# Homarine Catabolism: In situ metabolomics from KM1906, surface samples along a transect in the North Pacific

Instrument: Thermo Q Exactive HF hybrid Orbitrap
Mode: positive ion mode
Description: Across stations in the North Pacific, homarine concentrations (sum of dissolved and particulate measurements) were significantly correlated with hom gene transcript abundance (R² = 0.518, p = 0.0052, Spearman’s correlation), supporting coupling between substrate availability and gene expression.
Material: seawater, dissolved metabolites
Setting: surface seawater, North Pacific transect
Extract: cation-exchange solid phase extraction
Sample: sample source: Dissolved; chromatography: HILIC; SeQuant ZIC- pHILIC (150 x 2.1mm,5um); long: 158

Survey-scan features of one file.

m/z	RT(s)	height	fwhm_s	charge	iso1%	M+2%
116.053	879	1.5e4	10	-	-	-
284.870	880	7.1e4	6	-	-	-
240.956	880	6.6e4	10	-	-	-
498.855	880	6.2e4	9	-	-	-
420.878	880	4.7e4	16	-	-	-
378.905	880	4.2e4	22	-	-	-
224.979	880	3.4e4	12	-	-	-
276.976	880	2.4e4	9	-	-	-
342.900	880	2.4e4	11	-	-	-
354.051	880	2.2e4	10	-	-	-
166.916	880	2.2e4	9	-	-	-
613.849	880	1.7e4	4	-	-	-
232.114	880	1.5e4	35	-	-	-
205.947	880	1.5e4	7	-	-	-
436.343	880	1.5e4	12	-	-	-
213.278	880	1.5e4	33	-	-	-
576.833	882	1.7e4	13	-	-	-
234.077	883	7.1e4	41	-	-	-
204.913	883	6.4e4	12	-	-	-
89.108	883	5.3e4	54	-	-	-
239.923	883	4.5e4	10	-	-	-
300.928	883	3.5e4	27	-	-	-
77.039	883	3.5e4	24	-	-	-
313.996	883	3.3e4	37	-	-	-
180.895	883	3.2e4	10	-	-	-
270.885	883	2.1e4	7	-	-	-
223.945	883	2.0e4	11	-	-	-
399.109	883	1.6e4	7	-	-	-
238.889	884	1.6e4	7	-	-	-
334.090	884	1.5e4	10	-	-	-
240.918	884	2.2e4	26	-	-	-
338.885	884	2.0e4	10	-	-	-
520.838	884	1.6e4	15	-	-	-
358.201	884	1.6e4	29	-	-	-
131.163	886	1.6e4	6	-	-	-
404.859	887	1.7e4	43	-	-	-
124.097	887	1.4e4	30	-	-	-
203.956	888	4.7e4	36	-	-	-
234.918	888	3.7e4	28	-	-	-
157.074	888	2.3e4	7	-	-	-
340.348	888	1.6e4	32	-	-	-
218.936	889	4.3e4	27	-	-	-
300.885	889	2.5e4	27	-	-	-
186.944	889	2.5e4	36	-	-	-
261.121	889	1.9e4	41	-	-	-
379.902	889	1.8e4	40	-	-	-
185.117	889	1.4e4	21	-	-	-
278.903	890	6.7e4	36	-	-	-
77.039	890	3.5e4	9	-	-	-
402.885	890	3.0e4	30	-	-	-
120.972	890	2.6e4	21	-	-	-
456.883	890	2.6e4	25	-	-	-
186.953	890	1.8e4	66	-	-	-
369.135	890	1.8e4	49	-	-	-
338.870	890	1.7e4	23	-	-	-
294.952	891	4.4e4	37	-	-	-
164.930	891	1.9e4	23	-	-	-
275.928	891	1.6e4	40	-	-	-
284.295	891	1.6e4	17	-	-	-
228.105	891	1.5e4	16	-	-	-
123.117	891	1.4e4	41	-	-	-
168.946	892	5.2e4	34	-	-	-
356.881	892	2.6e4	25	-	-	-
128.082	892	1.5e4	91	-	-	-
156.991	893	4.1e4	4	-	-	-
220.925	893	2.5e4	34	-	-	-
136.950	894	2.5e4	28	-	-	-
142.948	895	3.3e4	32	-	-	-
335.978	895	1.8e4	36	-	-	-
381.881	895	1.4e4	39	-	-	-
144.928	896	6.3e4	27	-	-	-
202.922	896	6.3e4	33	-	-	-
479.863	896	2.4e4	44	-	-	-
268.893	896	2.2e4	24	-	-	-
482.837	897	2.5e4	19	-	-	-
208.935	897	1.4e4	32	-	-	-
382.877	898	5.4e4	68	1	23	-
124.041	898	2.3e4	49	-	-	-
140.959	899	3.2e4	30	-	-	-
304.248	899	1.8e4	109	-	-	-
462.147	899	1.5e4	14	-	-	-
227.266	900	1.7e4	35	-	-	-
104.107	900	1.5e4	19	-	-	-
441.903	900	1.5e4	33	-	-	-
280.900	900	1.4e4	23	-	-	-
185.154	900	1.4e4	41	-	-	-
660.816	901	1.6e4	25	-	-	-
452.881	901	1.4e4	10	-	-	-
60.058	902	2.9e4	52	-	-	-
156.102	904	1.4e4	16	-	-	-
398.913	905	2.5e4	74	-	-	-
249.185	905	1.5e4	27	-	-	-
77.039	906	3.4e4	21	-	-	-
139.988	906	2.3e4	72	-	-	-
354.994	906	1.8e4	19	-	-	-
216.159	906	1.5e4	184	-	-	-
136.076	907	1.5e4	17	-	-	-
164.971	907	1.4e4	26	-	-	-
581.842	907	1.4e4	8	-	-	-
227.201	909	1.5e4	19	-	-	-
289.248	910	1.5e4	42	-	-	-
502.882	911	1.7e4	30	-	-	-
178.123	911	1.4e4	56	-	-	-
101.060	912	1.5e4	24	-	-	-
356.280	912	1.5e4	26	-	-	-
207.018	913	2.0e4	65	-	-	-
162.907	913	1.6e4	24	-	-	-
704.823	913	1.5e4	12	-	-	-
240.918	914	1.4e4	10	-	-	-
229.199	915	1.6e4	72	-	-	-
504.862	916	2.9e4	50	-	-	-
656.845	917	2.1e4	75	-	-	-
141.047	917	1.6e4	31	-	-	-
522.872	918	3.2e4	156	-	-	-
159.065	918	1.6e4	120	-	-	-
195.122	918	1.6e4	40	-	-	-
143.107	918	1.5e4	36	-	-	-
193.002	918	2.0e4	64	-	-	-
436.342	918	1.6e4	23	-	-	-
471.936	918	1.5e4	37	-	-	-
73.077	919	1.6e4	37	-	-	-
366.917	924	1.9e4	27	-	-	-
476.891	926	1.9e4	46	-	-	-
153.077	926	1.8e4	66	-	-	-
208.127	926	1.6e4	61	-	-	-
124.097	926	1.4e4	16	-	-	-
98.060	927	1.4e4	10	-	-	-
230.248	927	1.4e4	19	-	-	-
340.348	930	1.4e4	79	-	-	-
178.986	932	2.2e4	59	-	-	-
578.868	933	3.7e4	116	-	-	-
313.983	933	3.5e4	167	-	-	-
596.878	933	2.9e4	98	-	-	-
422.912	933	2.1e4	95	-	-	-
172.097	933	1.5e4	34	-	-	-
88.087	933	1.5e4	95	-	-	-
241.003	933	1.4e4	56	-	-	-
202.144	934	1.8e4	31	-	-	-
212.165	934	1.6e4	187	-	-	-
295.973	935	2.3e4	67	-	-	-
704.823	935	1.7e4	57	-	-	-
169.086	936	1.7e4	22	-	-	-
211.097	936	1.7e4	20	-	-	-
124.043	936	1.5e4	17	-	-	-
393.958	937	2.8e4	119	-	-	-
105.034	937	1.5e4	42	-	-	-
682.842	938	1.6e4	26	-	-	-
416.373	939	1.9e4	18	-	-	-
441.903	939	1.6e4	19	-	-	-
164.930	939	1.5e4	13	-	-	-
124.041	941	2.6e4	36	-	-	-
462.147	941	1.5e4	50	-	-	-
700.852	941	1.5e4	19	-	-	-
256.165	941	1.5e4	22	-	-	-
517.904	942	2.1e4	134	-	-	-
417.957	942	2.0e4	38	-	-	-
188.128	942	1.6e4	149	-	-	-
582.839	943	2.8e4	25	-	-	-
595.882	943	1.5e4	55	-	-	-
121.076	943	1.4e4	24	-	-	-
172.097	943	1.4e4	11	-	-	-
518.901	944	3.4e4	29	-	-	-
141.113	945	3.8e4	140	-	-	-
604.865	945	1.9e4	40	-	-	-
513.946	946	2.8e4	63	-	-	-
469.938	948	6.9e4	182	-	-	-
526.887	948	1.6e4	63	-	-	-
444.895	949	3.0e4	29	-	-	-
165.068	949	1.7e4	121	-	-	-
75.094	949	1.6e4	10	-	-	-
110.060	950	1.5e4	56	-	-	-
577.871	952	1.9e4	144	-	-	-
178.123	952	1.6e4	5	-	-	-
230.175	952	1.5e4	40	-	-	-
500.890	953	4.1e4	110	-	-	-
547.915	953	1.6e4	99	-	-	-
89.060	953	1.4e4	57	-	-	-
544.879	953	1.4e4	27	-	-	-
471.936	954	1.5e4	68	-	-	-
229.199	955	1.4e4	13	-	-	-
674.856	958	1.8e4	5	-	-	-
119.040	958	1.7e4	39	-	-	-
173.081	959	1.5e4	41	-	-	-
227.261	960	1.7e4	68	-	-	-
392.960	961	4.4e4	147	-	-	-
357.973	961	2.8e4	90	-	-	-
499.894	961	2.4e4	78	-	-	-
501.889	961	1.7e4	13	-	-	-
573.912	962	2.6e4	102	1	48	-
288.940	962	1.4e4	83	-	-	-
304.176	962	1.4e4	51	-	-	-
548.869	963	1.8e4	37	-	-	-
435.951	964	3.1e4	116	-	-	-
470.938	964	2.0e4	98	-	-	-
495.935	965	3.6e4	72	-	-	-
213.278	965	1.5e4	106	-	-	-
343.154	966	1.5e4	28	-	-	-
144.081	966	1.4e4	9	-	-	-
320.969	966	2.0e4	134	-	-	-
512.949	966	1.7e4	66	-	-	-
